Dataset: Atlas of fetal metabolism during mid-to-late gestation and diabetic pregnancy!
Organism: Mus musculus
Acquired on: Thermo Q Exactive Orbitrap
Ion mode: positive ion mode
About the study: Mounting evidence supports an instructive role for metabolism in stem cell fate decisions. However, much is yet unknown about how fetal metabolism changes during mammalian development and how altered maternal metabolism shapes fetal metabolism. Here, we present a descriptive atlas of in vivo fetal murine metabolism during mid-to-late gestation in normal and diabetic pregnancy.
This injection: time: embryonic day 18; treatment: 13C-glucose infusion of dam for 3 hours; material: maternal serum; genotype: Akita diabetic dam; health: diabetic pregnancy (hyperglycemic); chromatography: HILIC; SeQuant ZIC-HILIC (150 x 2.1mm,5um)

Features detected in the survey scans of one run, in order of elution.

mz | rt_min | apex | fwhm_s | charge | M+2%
167.154 | 0.18 | 2.2e4 | 34 | - | -
110.071 | 0.24 | 4.1e3 | 30 | - | -
210.196 | 0.41 | 4.9e3 | 20 | - | -
171.120 | 0.47 | 7.0e3 | 51 | - | -
212.174 | 0.52 | 3.7e4 | 17 | - | -
238.154 | 0.52 | 5.3e3 | 48 | - | -
424.361 | 0.52 | 4.9e3 | 30 | - | -
399.211 | 0.58 | 5.1e3 | 58 | - | -
136.112 | 0.58 | 4.5e3 | 24 | - | -
421.198 | 0.58 | 4.2e3 | 31 | - | -
257.221 | 0.58 | 4.1e3 | 38 | - | -
157.169 | 0.64 | 4.8e4 | 55 | 1 | -
150.076 | 0.64 | 5.0e3 | 34 | - | -
141.065 | 0.64 | 3.8e3 | 31 | - | -
150.091 | 0.69 | 3.7e3 | 34 | - | -
223.168 | 0.76 | 3.9e3 | 24 | - | -
645.123 | 0.81 | 5.1e3 | 65 | - | -
209.153 | 0.81 | 4.7e3 | 38 | - | -
135.116 | 0.81 | 4.6e3 | 38 | - | -
210.185 | 0.81 | 4.5e3 | 38 | - | -
212.116 | 0.87 | 1.5e4 | 31 | - | -
212.078 | 0.87 | 1.1e4 | 51 | - | -
300.927 | 0.87 | 4.4e3 | 35 | - | -
212.061 | 0.92 | 5.5e4 | 65 | - | -
234.037 | 0.92 | 5.3e3 | 62 | - | -
186.106 | 0.92 | 5.0e3 | 55 | - | -
211.066 | 0.92 | 4.2e3 | 35 | - | -
257.061 | 0.98 | 5.4e3 | 62 | - | -
119.085 | 0.98 | 4.7e3 | 55 | - | -
193.001 | 1.04 | 5.7e3 | 58 | - | -
204.086 | 1.04 | 4.1e3 | 17 | - | -
174.148 | 1.04 | 4.1e3 | 62 | - | -
207.133 | 1.10 | 5.8e3 | 65 | - | -
147.076 | 1.10 | 5.2e3 | 41 | - | -
177.085 | 1.10 | 5.2e3 | 52 | - | -
204.159 | 1.10 | 5.1e3 | 24 | - | -
212.135 | 1.15 | 1.2e4 | 65 | - | -
234.116 | 1.15 | 5.2e3 | 14 | - | -
143.070 | 1.15 | 5.1e3 | 35 | - | -
382.039 | 1.15 | 5.0e3 | 55 | - | -
210.071 | 1.15 | 4.7e3 | 41 | - | -
424.184 | 1.15 | 4.4e3 | 58 | - | -
212.174 | 1.21 | 4.5e4 | 14 | - | -
335.156 | 1.21 | 5.5e3 | 48 | - | -
91.054 | 1.21 | 5.4e3 | 35 | - | -
295.971 | 1.21 | 4.5e3 | 38 | - | -
209.128 | 1.21 | 4.4e3 | 21 | - | -
202.068 | 1.27 | 8.8e3 | 55 | - | -
288.687 | 1.43 | 4.2e5 | 12 | - | -
359.983 | 1.43 | 3.6e5 | 12 | - | -
491.794 | 1.43 | 3.5e5 | 12 | - | -
126.079 | 1.47 | 4.1e5 | 15 | - | -
568.456 | 1.47 | 3.9e5 | 15 | - | -
430.275 | 1.47 | 3.4e5 | 15 | - | -
872.765 | 1.47 | 3.0e5 | 65 | - | -
264.185 | 1.47 | 2.9e5 | 14 | - | -
429.371 | 1.47 | 2.7e5 | 11 | - | -
463.781 | 1.52 | 3.8e5 | 11 | - | -
92.732 | 1.52 | 3.6e5 | 11 | - | -
85.507 | 1.52 | 3.5e5 | 11 | - | -
525.352 | 1.52 | 3.1e5 | 20 | - | -
87.063 | 1.52 | 3.1e5 | 14 | - | -
338.340 | 1.52 | 3.0e5 | 25 | - | -
90.066 | 1.52 | 2.6e5 | 11 | - | -
504.848 | 1.52 | 2.1e5 | 11 | - | -
578.037 | 1.56 | 4.2e5 | 11 | - | -
323.304 | 1.56 | 4.1e5 | 25 | - | -
490.195 | 1.56 | 3.7e5 | 19 | - | -
212.200 | 1.56 | 3.6e5 | 33 | - | -
504.616 | 1.56 | 3.0e5 | 20 | - | -
226.216 | 1.56 | 3.0e5 | 19 | - | -
419.773 | 1.56 | 2.6e5 | 11 | - | -
70.820 | 1.56 | 2.4e5 | 14 | - | -
87.399 | 1.56 | 1.9e5 | 11 | - | -
325.320 | 1.61 | 3.9e5 | 48 | - | -
430.959 | 1.61 | 3.7e5 | 14 | - | -
125.096 | 1.61 | 3.3e5 | 42 | - | -
135.080 | 1.61 | 3.1e5 | 22 | - | -
482.404 | 1.61 | 3.0e5 | 22 | - | -
140.382 | 1.61 | 2.9e5 | 14 | - | -
326.304 | 1.61 | 2.4e5 | 16 | - | -
308.293 | 1.66 | 4.1e5 | 22 | - | -
224.200 | 1.66 | 3.9e5 | 22 | - | -
210.185 | 1.66 | 3.7e5 | 25 | - | -
341.315 | 1.66 | 3.6e5 | 25 | - | -
165.163 | 1.66 | 3.6e5 | 17 | - | -
874.780 | 1.66 | 3.4e5 | 36 | - | -
385.163 | 1.66 | 3.3e5 | 14 | - | -
329.279 | 1.66 | 3.1e5 | 25 | - | -
271.226 | 1.66 | 2.9e5 | 16 | - | -
438.377 | 1.66 | 2.7e5 | 23 | - | -
123.116 | 1.66 | 2.3e5 | 19 | - | -
163.147 | 1.66 | 2.1e5 | 22 | - | -
579.544 | 1.70 | 4.2e5 | 14 | - | -
426.356 | 1.70 | 4.0e5 | 19 | - | -
288.252 | 1.70 | 2.7e5 | 19 | - | -
191.164 | 1.70 | 2.5e5 | 36 | - | -
331.247 | 1.70 | 2.3e5 | 22 | - | -
135.116 | 1.70 | 2.3e5 | 25 | - | -
479.455 | 1.75 | 4.2e5 | 17 | - | -
